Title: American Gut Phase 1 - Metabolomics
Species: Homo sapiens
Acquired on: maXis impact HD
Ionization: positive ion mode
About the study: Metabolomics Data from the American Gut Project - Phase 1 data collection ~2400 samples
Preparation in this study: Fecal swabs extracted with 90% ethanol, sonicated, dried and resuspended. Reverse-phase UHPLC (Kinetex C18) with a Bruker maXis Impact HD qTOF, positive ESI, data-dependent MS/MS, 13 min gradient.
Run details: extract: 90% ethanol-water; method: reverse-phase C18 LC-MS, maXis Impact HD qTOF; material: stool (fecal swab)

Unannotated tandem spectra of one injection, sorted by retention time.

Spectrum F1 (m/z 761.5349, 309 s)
{145.100, 7};{323.237, 42};{324.240, 8};
{333.222, 9};{337.256, 14};{351.230, 19};
{352.234, 9};{355.261, 24};{357.278, 81};
{358.282, 12};{369.242, 100};{370.245, 25};
{371.258, 9};{373.272, 24};{375.291, 11};
{387.251, 97};{388.258, 22};{391.285, 30}

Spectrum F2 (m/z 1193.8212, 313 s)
{413.267, 100};{414.270, 26};{415.274, 4};
{431.276, 2};{605.399, 5};{605.899, 4};
{803.544, 38};{804.549, 18};{805.552, 5}

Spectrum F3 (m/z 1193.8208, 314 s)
{413.266, 100};{414.270, 25};{415.273, 4};
{431.277, 2};{605.398, 3};{605.898, 3};
{803.544, 33};{804.548, 17};{805.551, 4}

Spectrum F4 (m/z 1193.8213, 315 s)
{411.251, 3};{413.266, 100};{414.270, 26};
{415.271, 4};{431.279, 2};{605.397, 3};
{605.900, 2};{803.543, 40};{804.547, 20};
{805.550, 5}

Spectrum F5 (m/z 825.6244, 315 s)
{213.164, 6};{309.257, 37};{310.262, 9};
{325.253, 11};{337.250, 14};{353.246, 6};
{355.264, 43};{356.267, 12};{371.259, 35};
{372.261, 11};{373.273, 55};{374.276, 17};
{389.268, 37};{390.272, 7};{391.284, 100};
{392.287, 31};{399.323, 6};{605.394, 6}

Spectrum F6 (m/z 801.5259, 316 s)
{411.251, 100};{412.254, 27};{413.264, 14};
{414.268, 3};{799.513, 6};{801.524, 2}

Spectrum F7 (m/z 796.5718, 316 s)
{325.253, 10};{326.256, 3};{353.247, 4};
{371.258, 25};{372.262, 6};{389.269, 17};
{390.272, 5};{391.282, 3};{406.295, 30};
{407.299, 8};{411.251, 100};{412.255, 20};
{413.263, 6};{426.254, 4};{445.226, 2};
{602.373, 4};{602.876, 4};{603.380, 4}

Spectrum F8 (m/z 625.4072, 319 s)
{237.146, 3};{245.936, 3};{246.921, 3};
{247.933, 4};{267.941, 3};{287.946, 4};
{289.944, 4};{331.953, 4};{393.970, 4};
{411.251, 41};{412.254, 12};{413.265, 10};
{475.992, 3};{477.989, 3};{540.007, 9};
{558.017, 3};{622.030, 100};{623.032, 28}

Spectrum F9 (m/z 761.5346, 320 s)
{159.116, 7};{229.158, 6};{307.247, 7};
{325.250, 25};{335.237, 16};{353.247, 55};
{354.251, 10};{355.264, 22};{357.275, 6};
{371.220, 11};{371.259, 100};{372.260, 27};
{373.272, 32};{374.274, 13};{375.215, 9};
{389.270, 49};{390.271, 28};{391.283, 17}

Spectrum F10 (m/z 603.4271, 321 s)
{192.103, 5};{229.160, 5};{277.193, 6};
{283.210, 6};{287.200, 10};{295.207, 6};
{325.253, 7};{335.232, 14};{353.247, 41};
{354.251, 9};{371.260, 100};{372.262, 15};
{373.277, 7};{389.267, 14};{427.216, 15};
{446.224, 6};{600.283, 12};{601.414, 6}

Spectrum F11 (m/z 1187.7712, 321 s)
{353.245, 4};{355.263, 2};{371.255, 9};
{372.263, 2};{389.269, 5};{406.294, 4};
{407.298, 3};{408.308, 3};{411.251, 100};
{412.253, 23};{413.266, 39};{414.268, 9};
{796.562, 2};{799.509, 23};{800.515, 12};
{801.526, 15};{802.530, 3}

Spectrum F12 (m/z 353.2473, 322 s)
{109.100, 17};{145.097, 18};{149.135, 13};
{161.134, 15};{163.120, 10};{185.099, 10};
{197.130, 14};{265.199, 14};{265.239, 10};
{280.183, 12};{283.200, 12};{293.233, 11};
{324.253, 11};{331.197, 12};{331.296, 11};
{335.237, 25};{337.254, 25};{353.244, 100}

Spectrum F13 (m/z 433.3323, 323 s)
{119.088, 20};{135.117, 23};{161.129, 20};
{185.133, 17};{199.147, 18};{239.186, 19};
{361.274, 35};{379.295, 26};{387.155, 19};
{397.310, 40};{399.330, 22};{406.162, 18};
{413.304, 28};{415.317, 36};{416.324, 20};
{417.333, 40};{431.271, 22};{433.334, 100}

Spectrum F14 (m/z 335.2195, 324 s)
{81.069, 4};{84.080, 4};{91.052, 4};
{99.085, 6};{113.094, 5};{121.102, 6};
{124.076, 4};{148.079, 4};{163.057, 5};
{167.116, 5};{227.152, 8};{252.141, 4};
{277.203, 5};{292.233, 6};{301.215, 6};
{301.272, 4};{331.307, 9};{335.220, 100}

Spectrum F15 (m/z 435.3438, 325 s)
{160.123, 19};{199.148, 21};{281.230, 20};
{299.237, 24};{307.242, 36};{325.256, 42};
{343.268, 29};{361.276, 100};{362.277, 20};
{381.316, 31};{399.328, 83};{400.332, 34};
{405.162, 22};{415.309, 21};{417.329, 35};
{418.336, 34};{423.167, 24};{428.176, 20}

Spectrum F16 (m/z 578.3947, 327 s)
{163.123, 11};{165.090, 5};{191.116, 17};
{192.106, 7};{388.280, 6};{437.320, 7};
{438.300, 12};{439.332, 24};{440.315, 6};
{453.311, 8};{455.327, 39};{456.322, 5};
{544.386, 6};{559.352, 21};{562.405, 18};
{563.396, 10};{575.375, 5};{578.396, 100}

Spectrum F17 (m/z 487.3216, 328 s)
{85.025, 18};{116.068, 14};{119.084, 17};
{154.891, 13};{157.105, 17};{175.151, 16};
{228.217, 14};{251.125, 13};{317.696, 12};
{321.823, 13};{327.173, 11};{353.241, 18};
{384.343, 12};{419.175, 15};{442.184, 13};
{470.362, 22};{485.781, 13};{487.327, 100}

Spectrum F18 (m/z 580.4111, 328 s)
{123.093, 13};{124.075, 24};{188.104, 13};
{191.117, 39};{193.138, 13};{388.288, 18};
{422.308, 18};{437.314, 34};{438.304, 15};
{439.335, 56};{455.325, 97};{456.320, 22};
{457.340, 24};{559.356, 35};{562.397, 52};
{563.406, 27};{578.398, 100};{580.416, 91}

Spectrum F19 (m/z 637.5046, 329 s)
{139.109, 3};{145.101, 3};{147.117, 6};
{163.150, 5};{181.123, 3};{191.180, 7};
{207.137, 3};{209.189, 10};{215.177, 6};
{227.200, 51};{228.202, 12};{229.160, 3};
{245.208, 9};{339.265, 7};{357.278, 100};
{358.281, 26};{375.295, 10};{376.297, 4}

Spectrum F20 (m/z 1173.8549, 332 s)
{195.139, 2};{215.180, 2};{337.253, 3};
{339.268, 6};{355.264, 8};{356.267, 2};
{357.279, 100};{358.282, 24};{359.285, 2};
{373.274, 8};{374.277, 2};{375.289, 13};
{376.293, 3};{783.577, 18};{784.580, 9};
{785.593, 37};{786.596, 15};{787.601, 3}

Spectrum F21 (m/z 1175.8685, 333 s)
{337.253, 3};{339.268, 6};{355.264, 10};
{356.267, 2};{357.279, 100};{358.283, 26};
{359.285, 3};{373.274, 11};{374.277, 3};
{375.289, 13};{376.293, 3};{783.577, 25};
{784.581, 14};{785.592, 39};{786.597, 18};
{787.600, 4}

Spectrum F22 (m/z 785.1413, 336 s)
{215.178, 4};{337.252, 8};{339.269, 6};
{355.262, 18};{356.265, 4};{357.279, 100};
{358.283, 32};{362.080, 5};{373.276, 17};
{374.276, 7};{375.289, 16};{376.294, 5};
{382.084, 18};{383.086, 6};{391.283, 6};
{404.063, 13};{422.075, 6};{783.574, 8}

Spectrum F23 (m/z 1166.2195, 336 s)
{362.080, 8};{382.083, 55};{383.090, 15};
{384.079, 5};{404.065, 100};{405.069, 15};
{406.066, 3};{415.287, 3};{422.077, 62};
{423.078, 14};{429.234, 3};{431.246, 3};
{447.250, 3};{449.253, 6};{783.130, 3};
{785.145, 12};{786.142, 6};{787.148, 3}

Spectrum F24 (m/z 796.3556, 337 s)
{223.147, 7};{227.179, 7};{337.249, 6};
{355.262, 24};{357.278, 14};{359.222, 8};
{373.273, 18};{382.079, 33};{408.310, 55};
{409.305, 6};{410.318, 11};{413.265, 38};
{414.266, 7};{415.281, 100};{416.283, 24};
{417.286, 6};{433.295, 12};{434.294, 6}

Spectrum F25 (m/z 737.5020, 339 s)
{188.105, 4};{242.133, 4};{357.222, 5};
{357.280, 14};{376.233, 4};{403.245, 5};
{411.256, 5};{411.332, 4};{413.274, 12};
{414.272, 6};{415.284, 17};{478.248, 4};
{565.046, 4};{598.272, 4};{631.507, 5};
{735.456, 5};{735.579, 4};{737.506, 100}

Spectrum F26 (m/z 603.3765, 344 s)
{87.038, 10};{95.047, 7};{117.093, 6};
{147.115, 7};{169.051, 9};{178.122, 7};
{194.116, 23};{253.096, 7};{371.202, 7};
{403.085, 7};{436.241, 8};{436.280, 24};
{458.322, 8};{559.307, 8};{559.355, 9};
{560.350, 12};{600.405, 8};{603.379, 100}

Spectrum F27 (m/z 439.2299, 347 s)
{89.061, 7};{107.089, 8};{133.099, 7};
{135.113, 7};{175.146, 17};{177.172, 9};
{179.144, 7};{215.181, 8};{295.203, 7};
{319.188, 14};{351.276, 8};{352.248, 9};
{354.677, 7};{377.229, 9};{379.217, 30};
{419.310, 9};{437.246, 34};{439.232, 100}

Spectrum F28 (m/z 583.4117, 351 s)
{124.075, 5};{194.118, 3};{376.300, 3};
{394.309, 4};{396.326, 6};{438.301, 21};
{439.305, 7};{440.314, 17};{441.315, 5};
{444.314, 4};{456.312, 7};{458.327, 54};
{459.330, 17};{519.393, 6};{563.387, 7};
{581.294, 5};{581.395, 100};{583.411, 36}

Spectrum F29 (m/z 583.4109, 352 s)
{126.090, 5};{194.119, 5};{376.297, 5};
{396.327, 10};{438.301, 18};{439.304, 5};
{440.315, 19};{441.320, 6};{456.309, 6};
{458.327, 87};{459.330, 30};{460.335, 5};
{519.394, 5};{563.386, 5};{565.405, 7};
{581.292, 5};{581.395, 92};{583.410, 100}

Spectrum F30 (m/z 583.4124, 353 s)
{126.091, 4};{194.116, 11};{196.132, 3};
{376.295, 4};{390.302, 4};{396.326, 9};
{438.301, 7};{440.315, 13};{441.312, 5};
{458.327, 79};{459.330, 29};{460.335, 3};
{519.393, 3};{565.399, 6};{566.406, 3};
{581.289, 4};{581.395, 54};{583.410, 100}

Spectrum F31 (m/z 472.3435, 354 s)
{111.087, 9};{131.084, 8};{163.063, 8};
{181.123, 8};{182.123, 9};{188.106, 9};
{201.079, 8};{203.136, 8};{254.208, 8};
{259.170, 8};{363.284, 9};{413.296, 8};
{437.286, 8};{453.345, 8};{454.282, 11};
{454.323, 8};{469.311, 10};{472.344, 100}

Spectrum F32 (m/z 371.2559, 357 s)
{119.085, 7};{123.125, 9};{143.082, 10};
{147.082, 9};{148.082, 8};{153.097, 9};
{163.089, 8};{171.120, 15};{182.076, 8};
{189.125, 8};{193.111, 8};{208.069, 8};
{215.180, 8};{251.184, 8};{311.216, 7};
{353.264, 10};{355.266, 10};{371.260, 100}

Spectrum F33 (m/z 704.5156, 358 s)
{85.105, 8};{89.061, 31};{91.074, 7};
{111.115, 6};{133.084, 31};{175.094, 7};
{175.150, 7};{221.134, 12};{265.161, 6};
{271.160, 9};{278.232, 6};{301.847, 7};
{309.197, 8};{667.399, 10};{687.487, 17};
{688.489, 7};{702.401, 9};{704.508, 100}

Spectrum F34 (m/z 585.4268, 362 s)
{124.075, 7};{422.307, 27};{423.308, 7};
{424.319, 9};{428.313, 6};{440.314, 22};
{441.315, 6};{442.332, 53};{443.338, 22};
{459.330, 6};{460.342, 41};{461.346, 12};
{547.387, 18};{565.398, 25};{566.395, 11};
{567.418, 11};{583.409, 100};{585.424, 53}

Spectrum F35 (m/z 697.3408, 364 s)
{91.055, 12};{119.084, 14};{121.083, 16};
{133.083, 23};{177.114, 14};{239.144, 13};
{284.293, 13};{335.220, 15};{457.260, 17};
{507.294, 18};{574.298, 16};{577.308, 25};
{635.341, 26};{637.314, 37};{638.326, 21};
{672.432, 22};{695.366, 100};{697.344, 97}

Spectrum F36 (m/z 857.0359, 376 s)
{87.042, 8};{89.059, 35};{121.064, 10};
{124.080, 7};{133.085, 41};{165.089, 7};
{175.096, 8};{177.110, 21};{221.139, 8};
{247.205, 24};{265.163, 7};{291.232, 24};
{451.230, 9};{495.250, 8};{854.561, 67};
{855.059, 49};{855.439, 7};{857.034, 100}

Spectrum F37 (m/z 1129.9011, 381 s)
{149.132, 4};{163.148, 4};{177.163, 4};
{195.138, 5};{209.153, 3};{249.185, 4};
{263.201, 4};{323.273, 5};{341.284, 12};
{342.288, 3};{359.295, 100};{360.298, 25};
{361.301, 3};{735.592, 7};{736.597, 4};
{753.603, 30};{754.607, 16};{755.610, 4}

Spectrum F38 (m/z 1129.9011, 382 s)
{149.132, 3};{163.148, 3};{177.163, 3};
{195.138, 4};{209.153, 3};{249.185, 4};
{263.201, 4};{323.273, 5};{341.284, 11};
{342.287, 3};{359.294, 100};{360.298, 26};
{361.300, 3};{735.592, 9};{736.596, 5};
{753.603, 41};{754.606, 21};{755.609, 6}

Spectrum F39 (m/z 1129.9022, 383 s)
{149.132, 3};{163.148, 3};{177.163, 3};
{195.138, 4};{209.153, 3};{223.169, 2};
{249.185, 4};{263.201, 3};{323.273, 5};
{341.284, 11};{359.295, 100};{360.298, 25};
{361.301, 3};{735.593, 10};{736.595, 5};
{753.603, 48};{754.606, 24};{755.612, 6}

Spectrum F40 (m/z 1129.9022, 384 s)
{135.116, 3};{163.148, 4};{177.163, 4};
{195.138, 5};{223.169, 3};{249.184, 3};
{263.201, 3};{323.273, 5};{341.283, 11};
{342.286, 3};{359.295, 100};{360.299, 24};
{361.300, 3};{735.592, 7};{736.596, 3};
{753.604, 27};{754.605, 15};{755.609, 4}

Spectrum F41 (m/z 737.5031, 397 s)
{89.060, 1};{133.085, 1};{134.091, 1};
{177.112, 1};{184.074, 1};{733.556, 2};
{734.553, 3};{735.387, 1};{735.451, 1};
{735.566, 1};{737.504, 100}

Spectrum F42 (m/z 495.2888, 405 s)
{117.068, 5};{121.067, 5};{121.103, 5};
{133.085, 12};{135.119, 5};{151.149, 9};
{315.302, 7};{327.205, 7};{355.262, 6};
{375.247, 23};{376.254, 13};{433.252, 6};
{435.276, 12};{436.236, 5};{436.278, 8};
{493.266, 6};{493.327, 9};{495.291, 100}

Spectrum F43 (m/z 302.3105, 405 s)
{81.070, 25};{83.084, 14};{95.083, 9};
{109.099, 20};{121.100, 7};{124.121, 15};
{141.129, 7};{152.114, 8};{165.118, 8};
{235.238, 7};{246.229, 12};{254.254, 9};
{254.290, 17};{266.279, 16};{267.280, 9};
{284.293, 100};{285.295, 25};{300.263, 53}

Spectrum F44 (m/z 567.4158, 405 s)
{133.090, 3};{138.090, 3};{176.106, 2};
{177.117, 3};{424.323, 24};{425.324, 10};
{426.329, 3};{430.329, 10};{431.340, 4};
{442.328, 12};{443.334, 4};{444.348, 24};
{445.349, 5};{446.354, 3};{549.404, 13};
{550.398, 4};{565.368, 6};{567.415, 100}

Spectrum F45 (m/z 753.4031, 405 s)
{87.042, 6};{149.132, 8};{311.278, 7};
{321.236, 7};{428.281, 6};{513.320, 12};
{573.345, 14};{574.348, 10};{633.368, 16};
{682.608, 7};{693.385, 22};{694.379, 10};
{695.384, 9};{749.500, 6};{750.520, 15};
{751.433, 26};{751.517, 71};{753.407, 100}

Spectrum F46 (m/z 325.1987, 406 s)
{77.004, 8};{95.016, 11};{129.091, 9};
{129.126, 7};{142.126, 9};{205.155, 8};
{222.194, 10};{237.219, 6};{265.244, 6};
{269.132, 11};{280.175, 9};{281.285, 6};
{283.321, 13};{306.283, 6};{310.304, 6};
{323.225, 20};{323.300, 6};{325.202, 100}

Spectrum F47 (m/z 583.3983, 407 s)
{85.100, 7};{89.059, 17};{124.081, 6};
{133.087, 15};{166.088, 7};{177.114, 15};
{265.168, 7};{461.287, 15};{462.286, 12};
{521.306, 27};{522.314, 7};{574.393, 6};
{574.882, 11};{580.389, 6};{580.422, 8};
{581.329, 100};{581.390, 8};{583.403, 28}

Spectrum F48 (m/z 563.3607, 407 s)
{89.059, 23};{133.085, 17};{138.091, 10};
{177.114, 18};{210.117, 13};{221.138, 10};
{301.217, 8};{424.320, 40};{430.325, 14};
{442.330, 24};{444.347, 28};{549.401, 22};
{552.370, 13};{552.862, 13};{560.887, 19};
{561.337, 11};{561.391, 24};{563.364, 100}

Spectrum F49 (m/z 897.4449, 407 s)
{129.068, 7};{211.154, 5};{477.297, 6};
{535.334, 5};{537.314, 7};{538.310, 5};
{597.329, 6};{598.338, 5};{657.363, 8};
{658.385, 6};{717.381, 5};{719.393, 6};
{778.414, 5};{835.435, 6};{837.428, 22};
{839.424, 8};{895.471, 23};{897.444, 100}

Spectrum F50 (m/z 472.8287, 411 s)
{85.100, 17};{89.059, 100};{102.067, 15};
{133.085, 83};{144.076, 26};{166.089, 22};
{177.114, 40};{188.103, 52};{210.115, 32};
{221.139, 17};{254.141, 23};{373.214, 63};
{373.718, 18};{374.228, 16};{461.835, 14};
{464.316, 67};{464.817, 18};{472.834, 17}

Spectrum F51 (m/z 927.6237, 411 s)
{89.061, 3};{133.085, 2};{565.363, 1};
{623.408, 3};{625.368, 2};{685.403, 3};
{686.398, 1};{745.423, 3};{806.429, 2};
{865.461, 4};{866.516, 1};{923.492, 3};
{923.670, 8};{924.505, 4};{924.678, 2};
{925.479, 18};{925.667, 2};{927.624, 100}

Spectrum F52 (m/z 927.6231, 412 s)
{87.045, 2};{89.061, 4};{133.085, 4};
{177.110, 2};{565.355, 3};{625.362, 2};
{685.395, 3};{745.404, 2};{745.441, 2};
{805.433, 2};{865.456, 5};{866.457, 2};
{923.504, 4};{923.680, 11};{924.511, 2};
{924.667, 6};{925.476, 23};{927.624, 100}

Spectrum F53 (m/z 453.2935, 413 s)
{89.059, 11};{127.152, 3};{133.085, 12};
{144.077, 6};{155.100, 2};{166.090, 7};
{177.113, 10};{188.105, 5};{210.116, 7};
{221.135, 3};{232.130, 5};{351.200, 10};
{351.704, 3};{352.211, 2};{442.301, 6};
{442.801, 4};{451.319, 2};{453.295, 100}

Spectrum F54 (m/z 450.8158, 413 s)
{87.043, 9};{89.059, 100};{127.144, 11};
{133.085, 43};{144.076, 30};{166.088, 26};
{167.092, 14};{177.114, 19};{188.099, 12};
{210.117, 48};{221.135, 24};{232.126, 17};
{254.144, 18};{340.202, 13};{351.197, 55};
{351.704, 17};{442.307, 37};{442.795, 11}

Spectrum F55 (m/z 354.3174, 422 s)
{75.024, 25};{83.076, 17};{119.090, 15};
{140.154, 16};{145.102, 16};{147.079, 18};
{209.188, 15};{215.088, 22};{235.243, 16};
{313.294, 38};{329.254, 16};{331.302, 100};
{332.292, 21};{334.287, 19};{337.307, 25};
{349.317, 32};{352.338, 13};{354.318, 70}

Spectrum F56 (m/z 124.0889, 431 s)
{82.067, 4};{124.086, 100}

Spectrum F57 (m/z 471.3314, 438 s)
{80.947, 5};{85.028, 4};{98.105, 5};
{166.099, 7};{166.949, 4};{194.943, 10};
{215.087, 6};{217.951, 4};{230.151, 5};
{329.275, 5};{351.203, 4};{352.798, 5};
{414.334, 4};{471.328, 100}

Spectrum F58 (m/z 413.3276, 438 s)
{77.004, 62};{89.058, 77};{107.086, 100};
{125.005, 40};{130.087, 43};{163.149, 34};
{179.152, 53};{193.196, 51};{199.203, 43};
{227.148, 94};{235.213, 51};{298.252, 42};
{313.191, 38};{355.192, 53};{372.331, 57};
{379.329, 64};{411.271, 42};{411.480, 40}

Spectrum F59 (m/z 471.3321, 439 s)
{85.028, 4};{164.010, 4};{189.087, 5};
{226.751, 4};{231.211, 4};{244.177, 4};
{254.079, 4};{276.043, 4};{337.779, 4};
{338.228, 6};{352.280, 4};{367.264, 6};
{413.319, 5};{414.329, 4};{456.348, 5};
{468.320, 6};{468.801, 4};{471.330, 100}

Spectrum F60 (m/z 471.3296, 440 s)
{85.026, 12};{87.041, 7};{117.092, 7};
{135.117, 8};{145.124, 8};{165.163, 8};
{183.132, 8};{235.962, 9};{250.041, 8};
{261.074, 10};{261.263, 13};{263.088, 8};
{309.286, 9};{468.276, 8};{468.325, 12};
{468.793, 12};{469.369, 8};{471.332, 100}

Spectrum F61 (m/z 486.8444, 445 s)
{85.100, 38};{89.057, 69};{127.142, 22};
{133.085, 64};{134.084, 23};{144.079, 78};
{155.098, 34};{177.113, 50};{188.104, 100};
{199.095, 39};{210.117, 66};{232.131, 30};
{254.141, 40};{299.293, 19};{373.218, 48};
{373.713, 30};{381.270, 22};{478.842, 31}

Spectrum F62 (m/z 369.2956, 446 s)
{142.066, 6};{147.118, 5};{161.130, 5};
{184.891, 4};{275.279, 4};{309.320, 3};
{321.247, 5};{352.348, 3};{360.799, 5};
{367.371, 11};{369.299, 100}

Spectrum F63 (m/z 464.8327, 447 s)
{85.100, 34};{89.059, 70};{99.115, 41};
{113.135, 48};{117.090, 36};{133.085, 94};
{166.092, 53};{177.114, 29};{188.092, 32};
{210.109, 35};{211.238, 36};{217.247, 30};
{221.139, 30};{232.115, 29};{330.154, 28};
{351.200, 100};{377.214, 36};{456.322, 53}

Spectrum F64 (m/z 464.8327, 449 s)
{85.099, 43};{89.059, 71};{98.987, 40};
{111.115, 49};{133.084, 100};{157.122, 58};
{161.095, 42};{166.094, 86};{175.129, 65};
{189.133, 53};{232.140, 68};{255.139, 49};
{316.238, 54};{399.796, 47};{420.834, 44};
{422.351, 42};{427.354, 99};{456.312, 50}

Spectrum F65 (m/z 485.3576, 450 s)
{82.038, 5};{96.078, 6};{97.099, 4};
{124.044, 6};{133.086, 9};{176.113, 5};
{184.896, 5};{191.140, 7};{235.205, 6};
{243.151, 6};{434.380, 5};{445.194, 4};
{456.801, 4};{466.995, 6};{469.187, 5};
{478.779, 5};{483.295, 4};{485.359, 100}

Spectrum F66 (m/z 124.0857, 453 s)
{83.952, 2};{84.045, 3};{124.086, 100}

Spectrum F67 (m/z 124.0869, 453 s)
{84.057, 2};{124.086, 100}

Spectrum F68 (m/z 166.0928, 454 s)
{124.088, 100};{125.068, 13};{133.033, 10};
{149.078, 13};{152.962, 7}

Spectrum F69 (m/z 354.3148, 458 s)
{75.025, 7};{77.000, 7};{79.019, 7};
{95.016, 6};{99.063, 6};{107.052, 7};
{111.065, 5};{113.077, 13};{117.079, 8};
{135.079, 5};{145.101, 9};{147.085, 6};
{313.298, 6};{331.258, 5};{331.303, 100};
{332.309, 7};{335.198, 6};{349.319, 6}

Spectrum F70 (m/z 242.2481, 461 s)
{83.084, 2};{167.142, 3};{173.132, 4};
{182.155, 2};{185.094, 4};{209.120, 3};
{216.949, 4};{242.249, 100}

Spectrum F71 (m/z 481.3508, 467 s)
{88.048, 7};{135.116, 3};{167.051, 3};
{193.197, 5};{205.092, 5};{217.152, 3};
{265.250, 3};{291.106, 4};{294.997, 3};
{339.167, 3};{434.919, 7};{443.396, 4};
{465.394, 6};{476.993, 3};{478.363, 6};
{479.350, 4};{481.355, 100}

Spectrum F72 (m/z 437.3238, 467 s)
{87.045, 7};{89.063, 10};{98.983, 85};
{124.114, 7};{178.166, 6};{179.977, 7};
{184.990, 5};{206.082, 6};{215.008, 7};
{225.258, 6};{233.148, 5};{316.097, 6};
{337.156, 6};{377.262, 7};{380.218, 5};
{390.806, 5};{435.301, 6};{437.326, 100}

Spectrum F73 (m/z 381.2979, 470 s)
{98.977, 5};{125.138, 9};{163.152, 7};
{184.071, 7};{213.087, 5};{221.129, 9};
{232.212, 6};{239.237, 7};{255.128, 7};
{287.082, 4};{337.177, 5};{351.305, 6};
{379.237, 8};{381.297, 100}

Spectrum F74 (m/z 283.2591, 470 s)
{85.098, 51};{88.077, 35};{97.065, 35};
{97.101, 41};{109.105, 52};{111.085, 75};
{130.123, 33};{135.118, 42};{153.127, 68};
{157.130, 49};{178.100, 32};{202.107, 36};
{209.191, 100};{248.249, 30};{259.888, 32};
{265.249, 67};{266.257, 48};{281.173, 52}
